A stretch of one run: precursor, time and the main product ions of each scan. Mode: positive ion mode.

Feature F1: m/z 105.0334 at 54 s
(105.034 100)
(105.067 24)

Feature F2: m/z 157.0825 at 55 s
(106.997 9)
(111.112 20)
(116.093 24)
(146.959 16)
(157.082 100)

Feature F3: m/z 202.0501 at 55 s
(87.033 10)
(100.035 7)
(134.938 7)
(167.052 6)
(185.080 10)
(185.118 6)
(185.158 6)
(190.026 3)
(202.050 100)

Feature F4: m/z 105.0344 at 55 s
(91.250 6)
(103.052 56)
(105.032 100)

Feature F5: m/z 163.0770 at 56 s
(105.039 12)
(107.028 5)
(127.078 7)
(139.975 2)
(140.020 3)
(145.092 8)
(150.973 3)
(163.074 100)

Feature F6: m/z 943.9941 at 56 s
(99.950 64)
(349.080 56)
(369.115 90)
(371.088 86)
(425.053 54)
(480.898 54)
(514.955 100)
(565.951 71)
(614.054 49)
(631.169 64)
(642.983 63)
(645.087 71)
(861.033 63)
(902.039 54)

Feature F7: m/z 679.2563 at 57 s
(243.102 3)
(336.965 2)
(337.025 3)
(337.103 43)
(338.101 12)
(345.144 2)
(365.136 100)
(366.138 25)
(367.117 4)
(367.145 3)
(389.181 2)

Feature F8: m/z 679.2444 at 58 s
(188.796 3)
(271.121 3)
(277.104 3)
(316.121 2)
(334.238 2)
(337.103 69)
(338.054 4)
(338.110 18)
(365.133 100)
(366.139 24)
(367.119 5)
(368.031 2)
(399.132 4)
(467.154 3)

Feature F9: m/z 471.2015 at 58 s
(105.028 6)
(160.995 8)
(227.086 10)
(231.069 6)
(261.109 14)
(262.109 6)
(285.045 6)
(324.101 6)
(337.104 100)
(337.225 5)
(338.074 8)
(338.108 26)
(341.340 6)
(437.918 6)

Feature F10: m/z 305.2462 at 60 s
(117.097 29)
(122.096 21)
(197.004 28)
(202.812 5)
(223.068 35)
(224.073 25)
(287.123 19)
(305.249 100)

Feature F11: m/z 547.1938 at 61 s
(175.986 3)
(206.160 4)
(233.084 16)
(233.130 3)
(234.084 3)
(268.989 3)
(312.113 3)
(336.962 4)
(337.103 100)
(338.053 4)
(338.108 21)
(339.071 4)
(339.114 3)
(358.952 3)

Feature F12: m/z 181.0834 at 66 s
(155.017 100)

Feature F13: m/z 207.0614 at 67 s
(105.035 37)
(120.083 22)
(171.056 17)
(189.058 15)
(197.017 14)
(207.063 100)

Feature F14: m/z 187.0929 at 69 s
(81.056 18)
(105.037 34)
(109.101 25)
(113.058 23)
(116.110 31)
(141.097 34)
(148.142 5)
(151.064 17)
(169.053 24)
(169.090 25)
(187.095 100)

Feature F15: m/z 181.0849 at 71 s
(97.972 12)
(114.971 16)
(123.110 10)
(139.078 10)
(157.976 8)
(163.030 9)
(181.081 100)

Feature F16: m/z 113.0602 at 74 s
(85.069 25)
(95.045 22)
(113.063 100)

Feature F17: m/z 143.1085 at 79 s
(90.941 22)
(97.096 36)
(107.088 36)
(119.041 15)
(125.076 24)
(125.101 47)
(143.107 100)

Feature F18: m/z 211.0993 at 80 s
(104.993 17)
(105.014 16)
(105.034 13)
(123.110 21)
(149.020 15)
(149.061 100)
(165.055 16)
(167.080 18)
(173.055 13)
(178.052 17)
(193.124 16)
(193.168 14)
(195.022 21)
(211.102 49)

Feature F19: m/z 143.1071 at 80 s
(97.105 25)
(120.987 12)
(125.069 18)
(125.102 76)
(143.109 100)

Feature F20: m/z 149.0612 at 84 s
(93.064 8)
(105.010 4)
(105.035 14)
(131.951 6)
(132.004 5)
(149.061 100)

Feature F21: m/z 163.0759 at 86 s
(105.036 23)
(150.016 11)
(163.073 100)

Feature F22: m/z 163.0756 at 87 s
(105.018 22)
(105.037 100)
(105.098 7)

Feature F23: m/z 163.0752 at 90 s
(105.012 67)
(105.033 100)

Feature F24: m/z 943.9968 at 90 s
(168.983 7)
(366.140 6)
(386.975 6)
(554.847 4)
(579.075 8)
(631.114 11)
(634.901 9)
(663.309 6)
(663.355 7)
(772.778 5)
(898.303 6)
(901.734 4)
(901.929 6)
(944.004 100)

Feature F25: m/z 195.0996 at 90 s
(95.088 30)
(105.002 8)
(105.038 33)
(109.103 19)
(177.147 22)
(195.102 100)

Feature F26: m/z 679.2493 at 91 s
(187.969 2)
(336.967 2)
(336.982 2)
(337.101 45)
(338.103 14)
(365.133 100)
(366.139 33)
(367.148 6)

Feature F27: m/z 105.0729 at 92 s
(104.999 22)
(105.035 100)
(105.069 78)

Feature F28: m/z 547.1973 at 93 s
(201.083 4)
(213.104 3)
(215.035 2)
(233.077 16)
(249.058 3)
(321.246 3)
(337.021 4)
(337.107 100)
(338.112 21)
(339.078 6)
(363.295 2)
(365.145 3)
(399.102 3)
(408.999 3)

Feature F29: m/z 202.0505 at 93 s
(87.028 14)
(142.046 11)
(160.952 19)
(165.092 17)
(202.053 100)

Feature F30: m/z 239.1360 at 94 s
(105.020 19)
(123.113 25)
(151.081 18)
(162.985 5)
(163.038 40)
(163.078 100)
(181.130 16)
(195.159 21)
(200.053 8)
(211.002 20)
(211.882 13)
(216.915 19)

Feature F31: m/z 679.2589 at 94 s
(145.089 2)
(243.098 2)
(337.048 9)
(337.108 50)
(338.087 4)
(338.113 8)
(365.038 2)
(365.138 100)
(365.812 2)
(366.142 18)
(367.148 3)
(406.974 2)

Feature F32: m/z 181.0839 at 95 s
(157.974 20)
(163.070 9)
(181.081 100)

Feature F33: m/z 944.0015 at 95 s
(239.091 9)
(340.987 6)
(420.975 8)
(529.474 13)
(564.944 6)
(565.783 6)
(622.921 6)
(663.330 9)
(669.036 7)
(677.989 7)
(679.016 9)
(681.008 5)
(789.995 10)
(944.002 100)

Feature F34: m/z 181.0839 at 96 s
(105.028 3)
(138.122 3)
(159.938 4)
(165.091 2)
(168.034 5)
(173.048 2)
(177.975 3)
(181.084 100)

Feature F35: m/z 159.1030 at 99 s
(95.086 25)
(97.041 13)
(97.066 23)
(99.080 35)
(123.083 9)
(124.972 27)
(141.044 16)
(141.090 100)
(159.101 13)

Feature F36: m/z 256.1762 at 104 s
(95.090 8)
(121.097 8)
(157.123 13)
(163.067 23)
(167.110 12)
(181.152 10)
(188.162 8)
(195.123 9)
(219.219 11)
(224.129 8)
(239.146 100)
(240.141 14)
(240.165 10)
(247.059 8)

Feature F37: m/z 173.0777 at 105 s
(94.077 17)
(116.107 22)
(130.122 25)
(155.069 15)
(156.134 28)
(173.081 100)

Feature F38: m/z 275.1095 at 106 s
(157.122 9)
(181.993 6)
(193.014 6)
(200.986 6)
(204.024 9)
(211.096 10)
(222.085 7)
(229.040 6)
(235.098 5)
(240.204 12)
(249.065 10)
(253.032 10)
(259.122 6)
(275.112 100)

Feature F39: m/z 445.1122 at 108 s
(149.065 16)
(163.074 20)
(177.045 17)
(179.064 15)
(189.015 11)
(233.074 36)
(234.083 17)
(235.050 11)
(247.055 21)
(272.011 20)
(279.033 19)
(313.183 12)
(443.083 13)
(445.117 100)

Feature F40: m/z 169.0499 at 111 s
(141.045 34)
(169.050 100)

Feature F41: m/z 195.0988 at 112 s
(135.048 75)
(150.081 33)
(151.069 78)
(154.948 95)
(157.017 100)
(170.962 92)
(179.073 72)

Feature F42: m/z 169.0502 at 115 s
(121.036 12)
(123.084 15)
(126.023 14)
(126.038 10)
(141.057 11)
(142.032 15)
(146.017 10)
(153.066 15)
(162.006 12)
(169.054 100)

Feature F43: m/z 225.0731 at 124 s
(96.042 4)
(108.877 3)
(121.056 7)
(163.009 6)
(164.118 7)
(173.058 6)
(190.124 5)
(191.174 6)
(207.094 7)
(225.073 100)

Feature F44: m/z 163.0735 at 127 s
(91.058 58)
(105.034 100)
(106.026 19)

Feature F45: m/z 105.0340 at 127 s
(103.039 3)
(105.035 100)

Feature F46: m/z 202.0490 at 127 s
(84.959 8)
(89.057 8)
(91.057 10)
(93.069 6)
(99.044 13)
(111.069 8)
(155.107 9)
(168.104 8)
(171.940 8)
(176.985 8)
(183.067 9)
(183.104 14)
(185.088 8)
(202.049 100)

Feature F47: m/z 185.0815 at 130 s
(107.045 29)
(111.036 38)
(111.075 34)
(121.064 26)
(141.089 26)
(153.027 30)
(153.056 100)
(154.074 36)
(156.037 29)
(163.115 27)
(165.897 33)
(167.038 26)
(167.116 36)
(170.055 38)

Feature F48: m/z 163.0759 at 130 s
(105.011 12)
(105.023 19)
(149.935 3)
(163.078 100)

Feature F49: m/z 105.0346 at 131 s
(99.529 16)
(102.278 6)
(105.036 100)

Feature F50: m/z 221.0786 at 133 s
(179.070 100)
(198.962 85)
(203.131 54)
(205.146 18)

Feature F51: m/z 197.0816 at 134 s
(96.029 11)
(105.035 90)
(125.049 42)
(137.050 39)
(153.090 23)
(179.071 100)
(182.063 32)
(193.045 25)

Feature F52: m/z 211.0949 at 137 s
(86.057 24)
(95.055 19)
(105.034 35)
(109.099 21)
(132.047 15)
(149.040 21)
(149.062 100)
(153.079 22)
(153.099 18)
(177.051 18)
(177.085 19)
(183.134 23)
(193.128 22)
(195.107 31)

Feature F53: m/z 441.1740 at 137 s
(105.038 5)
(182.057 6)
(185.029 6)
(201.020 5)
(203.031 6)
(217.057 6)
(233.078 14)
(234.048 5)
(245.125 4)
(290.116 5)
(314.081 4)
(397.120 5)
(401.089 5)
(441.173 100)

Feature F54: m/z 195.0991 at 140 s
(105.031 21)
(151.082 4)
(187.077 12)
(195.103 100)

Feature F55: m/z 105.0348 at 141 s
(105.012 38)
(105.036 100)
(105.073 91)
(105.221 6)

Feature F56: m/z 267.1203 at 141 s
(97.062 12)
(111.047 10)
(161.048 10)
(172.079 9)
(196.068 10)
(199.078 9)
(209.072 12)
(221.107 13)
(245.067 10)
(249.106 10)
(249.154 17)
(250.260 10)
(251.089 10)
(267.116 100)

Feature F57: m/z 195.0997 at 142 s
(99.984 19)
(105.026 16)
(135.051 17)
(150.987 32)
(177.060 13)
(195.096 100)

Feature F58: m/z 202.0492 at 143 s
(148.005 3)
(187.097 59)
(197.047 9)
(202.046 100)

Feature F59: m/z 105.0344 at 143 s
(104.996 16)
(105.034 100)
(105.074 37)
(105.094 3)

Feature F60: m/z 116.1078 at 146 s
(115.116 27)
(116.105 100)
(116.414 11)

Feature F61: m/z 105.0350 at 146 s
(104.058 22)
(105.006 15)
(105.031 89)
(105.071 100)

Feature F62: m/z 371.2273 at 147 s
(89.054 47)
(107.071 26)
(131.066 25)
(133.071 35)
(133.085 79)
(151.081 22)
(177.109 77)
(178.112 20)
(197.081 20)
(239.152 39)
(275.118 28)
(327.194 21)
(369.187 22)
(371.233 100)

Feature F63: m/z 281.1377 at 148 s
(127.089 7)
(151.117 7)
(167.038 6)
(167.104 6)
(171.145 6)
(203.102 8)
(245.068 7)
(263.137 10)
(263.233 9)
(265.110 8)
(265.146 9)
(265.252 17)
(279.102 22)
(281.135 100)

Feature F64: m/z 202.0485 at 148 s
(111.000 9)
(113.097 7)
(131.115 12)
(141.096 9)
(183.049 7)
(183.091 9)
(185.116 7)
(202.046 100)

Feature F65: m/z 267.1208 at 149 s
(97.062 46)
(97.105 64)
(152.060 49)
(166.136 50)
(171.114 44)
(195.109 47)
(220.109 46)
(231.107 78)
(239.122 50)
(249.110 100)
(249.138 77)
(250.111 60)
(265.095 48)
(265.121 59)

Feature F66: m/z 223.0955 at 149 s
(139.113 65)
(153.091 48)
(171.093 53)
(179.079 31)
(181.130 51)
(198.922 55)
(204.064 100)
(205.067 65)
(205.127 57)
(207.132 32)
(215.068 40)
(217.930 11)
(218.074 44)

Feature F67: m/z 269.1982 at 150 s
(112.072 17)
(112.088 15)
(135.112 17)
(172.122 15)
(175.080 22)
(184.032 20)
(189.168 24)
(195.068 16)
(230.222 25)
(235.063 18)
(237.205 16)
(250.097 19)
(252.121 24)
(269.200 100)

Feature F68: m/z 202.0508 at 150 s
(86.090 19)
(89.061 13)
(96.086 19)
(109.091 16)
(183.068 15)
(185.117 12)
(195.217 6)
(202.048 100)

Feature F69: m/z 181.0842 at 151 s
(96.948 8)
(107.083 8)
(121.065 10)
(121.102 7)
(137.057 6)
(142.030 8)
(153.131 14)
(159.966 13)
(181.083 100)

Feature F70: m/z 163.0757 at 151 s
(105.030 10)
(163.076 100)

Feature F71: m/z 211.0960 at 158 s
(105.037 15)
(125.055 9)
(135.079 8)
(147.120 8)
(149.013 7)
(149.061 58)
(151.103 9)
(160.989 6)
(167.073 8)
(175.113 7)
(193.111 7)
(193.141 8)
(195.111 6)
(211.093 100)

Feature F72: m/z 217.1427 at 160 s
(100.026 25)
(103.040 28)
(105.021 43)
(105.037 100)
(106.039 32)
(107.090 45)
(160.996 24)
(161.051 41)
(176.123 36)
(183.087 36)
(187.096 36)
(197.016 27)
(199.103 34)
(201.095 21)

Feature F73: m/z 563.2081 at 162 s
(202.064 6)
(203.051 10)
(204.066 6)
(210.833 4)
(235.099 5)
(247.092 4)
(249.119 5)
(337.108 13)
(351.145 4)
(353.142 4)
(365.146 11)
(383.155 7)
(548.151 5)
(563.207 100)

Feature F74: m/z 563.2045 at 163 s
(251.101 28)
(251.126 23)
(269.071 11)
(305.130 17)
(307.125 13)
(323.163 16)
(337.104 56)
(365.072 12)
(365.130 13)
(384.026 12)
(413.077 13)
(461.199 11)
(528.213 20)
(563.204 100)

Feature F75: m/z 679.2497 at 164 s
(337.104 51)
(338.115 8)
(339.110 3)
(363.146 3)
(365.136 100)
(366.136 28)
(367.171 3)

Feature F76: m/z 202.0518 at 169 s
(95.051 12)
(110.108 10)
(121.075 10)
(123.075 10)
(139.103 10)
(150.057 14)
(155.101 18)
(165.021 11)
(173.118 23)
(181.075 10)
(183.141 11)
(184.139 11)
(185.111 9)
(202.051 100)

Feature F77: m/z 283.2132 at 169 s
(94.046 2)
(97.067 2)
(105.033 3)
(112.087 35)
(113.090 10)
(123.037 4)
(183.084 3)
(196.006 3)
(247.240 3)
(265.127 4)
(265.142 5)
(265.250 5)
(266.193 3)
(283.213 100)

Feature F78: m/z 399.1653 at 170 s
(149.050 9)
(172.090 7)
(173.102 9)
(181.058 8)
(200.070 8)
(201.085 7)
(207.104 11)
(215.031 8)
(233.116 25)
(247.055 13)
(251.052 7)
(251.101 17)
(251.128 100)
(252.131 25)

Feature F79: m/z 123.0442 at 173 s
(105.069 44)
(106.074 20)
(113.965 5)
(123.047 100)

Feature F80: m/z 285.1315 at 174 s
(97.104 4)
(99.045 3)
(133.070 3)
(165.096 6)
(177.165 6)
(191.125 4)
(206.121 3)
(233.078 3)
(265.190 3)
(265.248 10)
(267.137 5)
(283.117 7)
(283.159 4)
(285.132 100)

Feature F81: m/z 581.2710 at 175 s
(265.119 3)
(267.156 100)
(268.155 12)
(269.136 2)
(337.104 16)
(338.105 5)
(365.144 4)
(579.221 2)

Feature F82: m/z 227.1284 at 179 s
(107.073 6)
(109.104 11)
(121.102 8)
(123.083 8)
(127.109 14)
(167.068 6)
(167.099 5)
(187.100 7)
(191.145 8)
(209.122 7)
(209.146 26)
(210.149 8)
(211.080 8)
(227.127 100)

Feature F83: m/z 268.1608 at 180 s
(97.074 15)
(104.995 19)
(159.110 11)
(172.042 13)
(191.093 10)
(234.095 12)
(235.122 11)
(237.124 11)
(245.080 15)
(249.073 11)
(249.109 47)
(250.082 14)
(251.172 27)
(268.161 100)

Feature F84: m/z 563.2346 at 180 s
(245.071 83)
(247.069 46)
(249.105 53)
(264.136 38)
(267.157 68)
(309.157 37)
(319.089 44)
(319.112 53)
(337.044 32)
(337.101 91)
(338.110 100)
(358.084 34)
(365.128 36)
(561.198 40)

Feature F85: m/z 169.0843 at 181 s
(95.051 22)
(127.076 17)
(141.091 26)
(142.820 7)
(153.124 17)
(155.037 17)
(169.082 100)

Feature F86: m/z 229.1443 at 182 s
(83.088 18)
(109.075 17)
(109.094 17)
(116.000 15)
(138.981 10)
(139.106 17)
(156.103 12)
(173.108 18)
(189.044 17)
(195.102 12)
(210.151 16)
(211.057 8)
(212.106 12)
(229.145 100)

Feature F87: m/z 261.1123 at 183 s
(97.068 5)
(120.028 8)
(139.062 4)
(145.080 4)
(171.101 5)
(189.117 6)
(209.155 6)
(215.061 5)
(223.176 5)
(225.157 7)
(227.088 5)
(229.141 5)
(243.134 5)
(261.109 100)

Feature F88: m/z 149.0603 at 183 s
(105.036 20)
(149.060 100)

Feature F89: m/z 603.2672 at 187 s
(181.051 33)
(245.067 37)
(247.097 14)
(255.083 22)
(263.081 28)
(265.087 16)
(265.146 15)
(287.152 15)
(291.112 23)
(337.103 44)
(365.136 53)
(415.085 16)
(415.159 100)
(601.267 16)

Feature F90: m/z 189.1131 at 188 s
(99.077 7)
(101.091 6)
(113.964 5)
(118.075 5)
(122.072 6)
(125.094 20)
(143.095 8)
(144.119 7)
(167.981 4)
(170.113 5)
(171.076 8)
(171.103 16)
(172.108 4)
(189.116 100)

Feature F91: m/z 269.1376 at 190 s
(99.038 4)
(105.066 4)
(139.112 4)
(143.109 4)
(155.112 4)
(178.997 4)
(207.144 4)
(210.118 7)
(215.095 4)
(247.065 6)
(250.102 6)
(267.109 6)
(267.156 6)
(269.137 100)

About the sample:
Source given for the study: environmental samples
MS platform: maXis
Study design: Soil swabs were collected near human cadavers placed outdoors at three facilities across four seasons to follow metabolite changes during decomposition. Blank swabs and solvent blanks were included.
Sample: setting: temperate forest facility; treatment: cadaver decomposition; material: soil swab near human cadaver; method: reverse phase C18, positive ESI, maXis II
Title: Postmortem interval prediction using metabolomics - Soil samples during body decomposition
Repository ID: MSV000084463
